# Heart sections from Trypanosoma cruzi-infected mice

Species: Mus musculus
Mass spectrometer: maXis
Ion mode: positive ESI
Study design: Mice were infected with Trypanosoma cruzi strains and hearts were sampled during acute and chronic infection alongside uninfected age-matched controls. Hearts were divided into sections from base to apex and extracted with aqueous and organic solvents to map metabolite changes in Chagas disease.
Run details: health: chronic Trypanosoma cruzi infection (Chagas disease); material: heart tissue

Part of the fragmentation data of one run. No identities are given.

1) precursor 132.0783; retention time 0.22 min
strong (>30%): 90.949
medium (5-30%): 108.959 90.905 90.055 102.974 97.011 108.917 126.925 91.950 98.012 109.954 97.937 104.910 132.075 86.063 119.010 80.943 127.000
weak (<5%): 86.095 126.971 103.998 110.955

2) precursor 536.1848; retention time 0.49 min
strong (>30%): 136.063 137.047
medium (5-30%): 268.106

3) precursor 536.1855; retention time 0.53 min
strong (>30%): 136.063 137.047
medium (5-30%): 268.106
weak (<5%): 138.050

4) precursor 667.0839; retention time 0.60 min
strong (>30%): 136.063
medium (5-30%): 348.071 97.029 137.047 349.069 137.067

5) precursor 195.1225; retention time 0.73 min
strong (>30%): 135.046 107.051
medium (5-30%): 131.006 171.032 85.944 144.985 191.020 167.057 188.985 98.013 170.914 153.015 153.955 190.965 129.977 188.921 180.909

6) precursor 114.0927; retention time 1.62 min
strong (>30%): 114.093 90.949
medium (5-30%): 108.960 97.066 100.944 79.054
weak (<5%): 96.009 107.960 91.055 80.060 106.966 96.080

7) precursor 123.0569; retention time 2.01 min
strong (>30%): 123.057 80.050
medium (5-30%): 96.045 78.036 106.029
weak (<5%): 79.042 95.060 97.049 81.055

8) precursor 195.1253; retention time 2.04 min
strong (>30%): 107.050 135.047
medium (5-30%): 117.022 97.069 84.962 137.974 117.968 130.932 190.961 79.053 121.967 146.030 108.915 132.960 189.041

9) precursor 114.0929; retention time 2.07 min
strong (>30%): 114.093
medium (5-30%): 79.057 96.084 90.949 86.100 108.961

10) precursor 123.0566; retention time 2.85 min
strong (>30%): 80.051 123.056 96.048
medium (5-30%): 78.036
weak (<5%): 105.046

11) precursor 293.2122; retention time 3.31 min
strong (>30%): 293.211 121.068
medium (5-30%): 91.058 93.074 117.069 164.114 210.970 87.081 209.149 187.040 179.139 201.167 121.105 107.049 134.072 169.018 243.035 143.088 165.129 105.036 127.962 291.232

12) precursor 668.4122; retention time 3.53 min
strong (>30%): 184.075 86.098
medium (5-30%): 125.001 185.077
weak (<5%): 104.108
